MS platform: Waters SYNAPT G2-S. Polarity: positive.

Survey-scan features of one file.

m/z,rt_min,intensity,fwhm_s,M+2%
441.3167,20.34,4.6e2,21,-
170.1287,20.34,4.4e2,108,-
516.5381,20.34,4.3e2,138,-
311.2035,20.34,4.1e2,45,-
401.2636,20.34,3.9e2,48,-
230.1514,20.34,3.6e2,37,-
577.3684,20.42,5.5e2,101,-
318.2788,20.42,3.7e2,113,-
331.1523,20.42,2.9e2,37,-
199.1795,20.47,4.3e2,33,-
527.2447,20.47,2.7e2,52,-
291.9928,20.47,2.0e2,20,-
804.2494,20.53,7.9e2,25,-
786.6029,20.53,4.5e2,85,-
561.3695,20.53,3.7e2,32,-
125.0828,20.53,2.7e2,32,-
685.4321,20.53,2.6e2,33,-
155.0874,20.61,7.0e2,60,-
539.1572,20.61,4.1e2,68,-
427.3860,20.61,3.5e2,28,-
825.7735,20.61,3.3e2,53,-
212.1641,20.67,3.9e2,53,-
223.0636,20.67,2.8e2,61,-
222.1679,20.67,2.8e2,25,-
546.3960,20.67,2.7e2,76,-
526.4301,20.67,2.4e2,50,-
728.2240,20.75,9.2e2,88,-
371.3238,20.75,3.3e2,65,-
117.1131,20.81,5.2e2,48,-
175.1457,20.81,3.6e2,40,-
787.5997,20.81,3.6e2,33,-
395.1633,20.81,3.6e2,25,-
374.3431,20.81,2.4e2,32,-
764.2096,20.81,2.3e2,25,-
195.1599,20.89,5.1e2,61,-
590.4204,20.89,3.2e2,20,-
424.3604,20.89,2.5e2,41,-
523.2997,20.94,3.9e2,61,-
170.1656,20.94,3.5e2,105,-
296.2967,20.94,3.4e2,36,-
432.2798,20.94,3.4e2,20,-
181.1577,20.94,2.6e2,37,-
431.0854,20.94,2.5e2,44,-
533.3395,21.00,4.7e2,65,-
750.5618,21.00,4.6e2,24,-
564.3555,21.00,3.9e2,90,-
391.3407,21.00,3.5e2,20,-
729.2241,21.00,3.3e2,138,-
665.4514,21.00,2.5e2,33,-
459.3058,21.00,2.1e2,28,-
752.2464,21.08,6.2e2,37,-
374.3408,21.08,6.1e2,105,-
349.1838,21.08,5.5e2,85,-
629.3119,21.08,4.9e2,158,-
499.1475,21.08,4.7e2,25,-
804.2280,21.08,4.2e2,25,-
823.7578,21.08,3.6e2,133,-
690.1967,21.08,3.1e2,44,-
817.6572,21.14,3.5e2,48,-
137.0958,21.14,3.4e2,35,-
836.7541,21.14,3.3e2,21,-
477.2968,21.14,3.0e2,45,-
242.2771,21.14,2.4e2,37,-
520.1340,21.14,2.0e2,37,-
797.7414,21.22,4.0e2,25,-
224.1282,21.22,3.6e2,68,-
483.2149,21.22,3.0e2,35,-
101.0597,21.22,2.9e2,48,-
753.2365,21.28,4.9e2,304,-
805.2419,21.28,4.9e2,100,-
238.1808,21.28,4.0e2,37,-
821.7339,21.28,3.4e2,60,-
187.1265,21.28,3.4e2,24,-
277.1912,21.28,3.3e2,33,-
226.1446,21.28,3.1e2,44,-
605.3956,21.28,3.0e2,77,-
849.7794,21.28,2.5e2,37,-
299.1585,21.28,2.0e2,25,-
664.4475,21.36,8.7e2,45,-
176.1072,21.36,6.5e2,133,-
701.4064,21.36,4.6e2,25,-
838.2300,21.36,4.6e2,190,-
567.3271,21.36,3.5e2,37,-
292.1900,21.36,3.5e2,72,-
210.1748,21.36,3.3e2,48,-
727.2298,21.42,1.2e3,73,-
614.1785,21.42,9.0e2,138,-
252.1704,21.42,4.5e2,41,-
331.1510,21.42,3.3e2,68,-
102.0916,21.42,3.0e2,28,-
323.1965,21.47,4.0e2,190,-
600.4693,21.47,3.9e2,60,-
556.4351,21.47,3.7e2,48,-
631.1120,21.61,5.3e2,105,-
608.3858,21.61,4.0e2,121,-
437.2013,21.61,3.9e2,40,-
400.9816,21.61,3.6e2,57,-
230.1516,21.61,3.4e2,48,-
119.0884,21.61,3.2e2,48,-
673.3357,21.69,4.2e2,57,-
343.0162,21.69,4.1e2,133,-
709.1313,21.69,3.8e2,40,-
184.1810,21.69,3.1e2,85,-
381.2500,21.69,2.9e2,33,-
310.2035,21.75,9.8e2,20,-
163.0752,21.75,5.9e2,162,-
696.4319,21.75,4.4e2,15,-
607.3890,21.75,3.7e2,57,-
149.0453,21.75,3.6e2,130,-
389.3962,21.75,3.3e2,110,-
502.3718,21.75,3.1e2,37,-
236.1662,21.75,2.8e2,40,-
253.1902,21.75,2.7e2,28,-
211.1803,21.83,5.4e2,165,-
824.7545,21.83,5.3e2,48,-
577.3661,21.83,5.0e2,28,-
313.3209,21.83,3.6e2,41,-
318.2787,21.83,3.5e2,57,-
503.3304,21.83,3.0e2,24,-
376.3548,21.83,3.0e2,28,-
634.4494,21.83,2.6e2,37,-
527.2447,21.89,5.0e2,207,-
552.6331,21.89,4.5e2,65,-
405.2234,21.89,4.1e2,57,-
685.4295,21.89,3.4e2,28,-
835.7554,21.89,3.2e2,61,-
823.7481,21.89,2.8e2,45,-
135.0800,21.89,2.8e2,85,-
505.1045,21.89,2.5e2,44,-
347.3121,21.95,4.6e2,97,-
371.0977,21.95,3.6e2,28,-
644.4908,21.95,3.3e2,72,-
454.2124,21.95,3.1e2,32,-
323.1298,21.95,3.1e2,37,-
290.0156,21.95,2.8e2,33,-
665.4201,22.02,5.1e2,145,-
849.7706,22.02,4.5e2,37,-
523.3018,22.02,3.7e2,98,-
118.0651,22.02,3.6e2,88,-
680.4785,22.02,3.5e2,122,-
540.4435,22.02,3.2e2,48,-
702.4147,22.02,3.2e2,57,-
665.4531,22.02,2.7e2,24,-
351.1394,22.02,2.7e2,28,-
689.2044,22.08,6.9e2,93,-
711.2133,22.08,4.1e2,110,-
355.2183,22.08,4.0e2,37,-
294.2082,22.08,3.8e2,33,-
520.3275,22.08,3.5e2,37,-
129.1021,22.08,3.3e2,81,-
768.7056,22.08,2.8e2,68,-
633.1086,22.08,2.3e2,24,-
786.5973,22.16,5.4e2,218,-
621.3929,22.16,5.3e2,134,-
577.5144,22.16,2.8e2,32,-
496.4207,22.16,2.6e2,37,-
726.2341,22.22,8.2e2,44,-
764.2171,22.22,5.7e2,106,-
577.3736,22.22,5.2e2,17,-
457.2689,22.22,5.1e2,110,-
824.7633,22.22,4.6e2,45,-
158.0131,22.22,4.3e2,37,-
227.2005,22.22,3.6e2,88,-
717.3670,22.22,2.9e2,35,-
400.9847,22.22,2.6e2,28,-
693.4514,22.22,2.4e2,20,-
370.3872,22.22,2.4e2,25,-
297.2173,22.30,7.4e2,77,-
210.1816,22.30,6.2e2,65,-
329.1940,22.30,4.9e2,101,-
485.3002,22.30,4.0e2,20,-
226.1448,22.30,3.8e2,93,-
831.6788,22.30,3.3e2,65,-
628.4989,22.30,2.9e2,28,-
483.2181,22.36,4.7e2,70,-
761.3886,22.36,4.2e2,155,-
359.2405,22.36,4.1e2,53,-
600.4681,22.36,3.8e2,28,-
784.1463,22.36,3.8e2,28,-
165.1378,22.36,3.6e2,33,-
523.4699,22.36,3.5e2,45,-
235.1807,22.36,3.4e2,28,-
357.2385,22.36,3.4e2,72,-
270.3148,22.36,3.3e2,61,-
516.5407,22.36,3.2e2,70,-
784.4842,22.36,2.6e2,33,-
262.1784,22.36,2.6e2,28,-
413.2651,22.42,6.6e2,85,-
380.2917,22.42,4.3e2,57,-
101.0085,22.42,4.0e2,68,-
415.2516,22.42,4.0e2,45,-
763.2304,22.42,3.5e2,28,-
432.2789,22.42,3.5e2,32,-
161.0967,22.42,3.4e2,37,-
345.1681,22.42,3.1e2,25,-
335.1661,22.42,3.1e2,45,-
167.0347,22.42,2.4e2,33,-
335.1105,22.42,2.1e2,32,-
512.4147,22.50,5.3e2,81,-
347.3147,22.50,5.1e2,102,-
